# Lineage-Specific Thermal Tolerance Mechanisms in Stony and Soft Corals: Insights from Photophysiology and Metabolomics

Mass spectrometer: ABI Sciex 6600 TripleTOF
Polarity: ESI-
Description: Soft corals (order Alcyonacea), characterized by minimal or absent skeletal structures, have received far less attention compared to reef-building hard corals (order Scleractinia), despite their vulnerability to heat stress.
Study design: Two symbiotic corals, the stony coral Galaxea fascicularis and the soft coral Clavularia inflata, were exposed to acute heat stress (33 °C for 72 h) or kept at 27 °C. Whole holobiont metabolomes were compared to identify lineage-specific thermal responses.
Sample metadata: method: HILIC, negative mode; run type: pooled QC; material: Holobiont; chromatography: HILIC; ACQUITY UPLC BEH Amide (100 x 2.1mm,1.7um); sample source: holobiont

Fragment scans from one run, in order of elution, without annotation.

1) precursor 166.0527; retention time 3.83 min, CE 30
> 50 % | 79.9573
5–20 % | 45.9941
≤ 5 % | 41.9974

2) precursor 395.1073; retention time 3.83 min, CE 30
> 50 % | 106.9777 166.0527 274.9417
20–50 % | 59.0139 60.9931 152.0409 154.0360 316.9459
5–20 % | 79.9561 107.9867 147.0553 153.0352 395.1055

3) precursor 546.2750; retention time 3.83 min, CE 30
> 50 % | 546.2680
20–50 % | 459.2444
5–20 % | 280.0028
≤ 5 % | 280.0145

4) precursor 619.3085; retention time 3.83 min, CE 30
> 50 % | 619.3112
20–50 % | 575.2784
≤ 5 % | 284.9642 284.9959 531.2465

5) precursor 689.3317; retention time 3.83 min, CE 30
> 50 % | 397.1364 522.2836
20–50 % | 291.1910 415.1320
5–20 % | 415.1427 435.2531

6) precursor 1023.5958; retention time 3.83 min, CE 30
> 50 % | 1023.5941
5–20 % | 541.1866 813.4302
≤ 5 % | 769.3954

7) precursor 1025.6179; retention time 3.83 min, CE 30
> 50 % | 1025.6201
5–20 % | 541.1847 769.3924 797.4186 815.4122
≤ 5 % | 524.3056 769.3546 787.3930

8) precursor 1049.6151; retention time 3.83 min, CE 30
> 50 % | 795.4125 1046.2769 1049.6163
20–50 % | 787.4007 797.4107
5–20 % | 559.2075 813.4130

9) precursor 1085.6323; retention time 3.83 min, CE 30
> 50 % | 1025.6254
20–50 % | 1025.5959
≤ 5 % | 769.3678 769.3903 797.4127 815.4105 1024.6307 1025.6937 1025.8090

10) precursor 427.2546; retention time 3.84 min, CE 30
> 50 % | 383.2273 427.2575
20–50 % | 227.1422 383.2111
5–20 % | 59.0137 61.9881 114.0531

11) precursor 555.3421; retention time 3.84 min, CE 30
> 50 % | 555.3476
5–20 % | 152.9892 435.2393

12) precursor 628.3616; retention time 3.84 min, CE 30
> 50 % | 628.3660
5–20 % | 598.3503
≤ 5 % | 330.1827 610.3445 610.3854

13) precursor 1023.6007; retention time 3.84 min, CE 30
> 50 % | 1023.6033
5–20 % | 647.3221 769.3998 787.3894
≤ 5 % | 397.1255 541.1832 541.1930 769.3583 795.3882 813.4095

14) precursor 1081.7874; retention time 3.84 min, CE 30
> 50 % | 1081.8003
5–20 % | 1021.5906

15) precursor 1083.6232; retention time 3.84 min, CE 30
> 50 % | 1023.6092
≤ 5 % | 559.1858 795.3868 813.4041 1023.7042

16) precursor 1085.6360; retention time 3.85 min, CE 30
> 50 % | 1025.6176
≤ 5 % | 769.3916 797.4043 1025.7104

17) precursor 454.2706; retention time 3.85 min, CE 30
> 50 % | 257.0832 412.2489

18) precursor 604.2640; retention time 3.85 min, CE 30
> 50 % | 544.2469
20–50 % | 488.2077 544.2707
5–20 % | 280.0057

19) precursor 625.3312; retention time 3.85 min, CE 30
> 50 % | 625.3386
5–20 % | 241.0119

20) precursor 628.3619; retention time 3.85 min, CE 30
> 50 % | 628.3633
5–20 % | 598.3542
≤ 5 % | 584.3539 610.3487

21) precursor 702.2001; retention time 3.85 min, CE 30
> 50 % | 643.2790 643.2985
20–50 % | 201.0266
5–20 % | 156.0628

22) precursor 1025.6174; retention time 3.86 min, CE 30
> 50 % | 1025.6279
≤ 5 % | 541.1440 541.1663 559.1889 769.3474 769.3810 769.4145 787.4047 797.4122 797.4760 815.3972

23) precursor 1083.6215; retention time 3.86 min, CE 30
> 50 % | 1023.6073
≤ 5 % | 769.3525 769.3956 787.3870 787.4204 795.3987 813.3980 813.4260 1023.6921 1025.5891 1025.6218 1025.6510

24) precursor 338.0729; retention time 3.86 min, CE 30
> 50 % | 248.9739
20–50 % | 59.0141 80.9653 136.9896 141.0167
5–20 % | 61.9891 162.9523 259.9635
≤ 5 % | 116.9237 182.0503

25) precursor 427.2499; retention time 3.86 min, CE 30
> 50 % | 227.1369 383.2260 427.2516
20–50 % | 59.0132 198.9954 203.0233 341.0087
5–20 % | 61.9883 155.0871 171.0773 201.0262 213.1237 339.2372 383.2159
≤ 5 % | 115.0874 130.0916 241.0045 242.0055

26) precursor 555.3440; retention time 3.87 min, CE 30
> 50 % | 555.3448
≤ 5 % | 271.1602 271.1822

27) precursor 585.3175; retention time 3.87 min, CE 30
> 50 % | 585.3121
20–50 % | 555.2956
5–20 % | 541.0009 555.3210

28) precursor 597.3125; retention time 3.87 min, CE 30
> 50 % | 597.3053
5–20 % | 258.1420 553.3159 553.3439
≤ 5 % | 281.2406

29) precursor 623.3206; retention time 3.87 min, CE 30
> 50 % | 295.9804
20–50 % | 563.2203 623.3254

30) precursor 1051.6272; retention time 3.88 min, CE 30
> 50 % | 1051.6223 1051.6655
5–20 % | 1051.7975

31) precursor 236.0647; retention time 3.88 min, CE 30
> 50 % | 61.9898

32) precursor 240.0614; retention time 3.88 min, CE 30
> 50 % | 61.9895 108.0607 224.0247
20–50 % | 41.9988

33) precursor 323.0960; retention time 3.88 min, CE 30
> 50 % | 106.9847
20–50 % | 59.0212

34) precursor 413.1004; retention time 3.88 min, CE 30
> 50 % | 61.9885
5–20 % | 179.0566
≤ 5 % | 89.0230 119.0324

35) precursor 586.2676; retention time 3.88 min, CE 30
> 50 % | 499.2473
5–20 % | 423.2858 586.2756

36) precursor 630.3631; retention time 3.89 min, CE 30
> 50 % | 599.3123
20–50 % | 570.2617
5–20 % | 283.2585 600.3478

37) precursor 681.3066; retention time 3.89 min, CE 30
> 50 % | 599.3018 621.2942
20–50 % | 355.0045
5–20 % | 355.0291 565.2534 599.3242

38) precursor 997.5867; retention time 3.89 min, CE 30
> 50 % | 769.3719 787.4038

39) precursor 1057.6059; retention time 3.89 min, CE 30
> 50 % | 997.5583 997.6046
5–20 % | 997.6611

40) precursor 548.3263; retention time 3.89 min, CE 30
> 50 % | 171.0036
5–20 % | 152.9913 461.2655
≤ 5 % | 78.9603 197.0454 376.2779

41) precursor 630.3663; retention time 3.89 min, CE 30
> 50 % | 630.3655
20–50 % | 570.2563
5–20 % | 509.2600 600.3662 612.3815
≤ 5 % | 61.9867 152.9927

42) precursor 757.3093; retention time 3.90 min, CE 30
> 50 % | 697.2905
20–50 % | 431.0249 637.2645 697.2640
5–20 % | 250.9607
≤ 5 % | 356.9805 694.9672

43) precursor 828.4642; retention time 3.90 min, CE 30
> 50 % | 828.4764
5–20 % | 798.4681
≤ 5 % | 754.5558 768.2943

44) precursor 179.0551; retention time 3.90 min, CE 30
> 50 % | 59.0179 66.0125

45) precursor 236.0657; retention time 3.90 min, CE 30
> 50 % | 41.9980 61.9887
5–20 % | 181.0226

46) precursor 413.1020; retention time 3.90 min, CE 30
> 50 % | 61.9890

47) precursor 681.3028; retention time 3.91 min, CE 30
> 50 % | 599.3221
20–50 % | 621.2802 681.2953
5–20 % | 283.2726 565.2609

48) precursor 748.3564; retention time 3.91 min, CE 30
> 50 % | 61.9885

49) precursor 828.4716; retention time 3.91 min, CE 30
> 50 % | 828.4784
20–50 % | 828.5115
5–20 % | 828.3583 828.5568

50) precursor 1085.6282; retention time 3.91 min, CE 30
> 50 % | 1025.6095
20–50 % | 828.4875

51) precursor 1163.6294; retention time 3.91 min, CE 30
> 50 % | 1163.6407
5–20 % | 1163.5604

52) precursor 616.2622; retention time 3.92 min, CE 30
> 50 % | 265.1434

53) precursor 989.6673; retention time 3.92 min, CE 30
> 50 % | 989.6778

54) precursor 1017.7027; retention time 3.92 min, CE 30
> 50 % | 1017.7065
≤ 5 % | 61.9878 86.9272 87.0687

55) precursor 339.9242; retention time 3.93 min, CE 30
> 50 % | 248.9730
5–20 % | 61.9895 114.0538

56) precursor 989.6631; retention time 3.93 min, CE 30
> 50 % | 989.6740
≤ 5 % | 61.9900 312.2640 312.8110 313.0749 313.3374 935.6568 971.6561

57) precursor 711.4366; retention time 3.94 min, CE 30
> 50 % | 711.4184 711.4466
5–20 % | 711.2977

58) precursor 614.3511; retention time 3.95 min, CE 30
> 50 % | 614.3449
5–20 % | 552.8027 584.3189 587.3425
≤ 5 % | 59.0142 596.3381

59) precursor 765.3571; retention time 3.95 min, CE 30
> 50 % | 415.1439 705.3403
20–50 % | 307.1925 397.1327 705.3127
≤ 5 % | 125.0224 136.9926 146.9642 235.0817 287.0712 289.1766 306.1775 397.1111 415.2130 591.2567 721.7386

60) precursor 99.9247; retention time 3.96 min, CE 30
> 50 % | 41.9997 75.9627
20–50 % | 99.9275
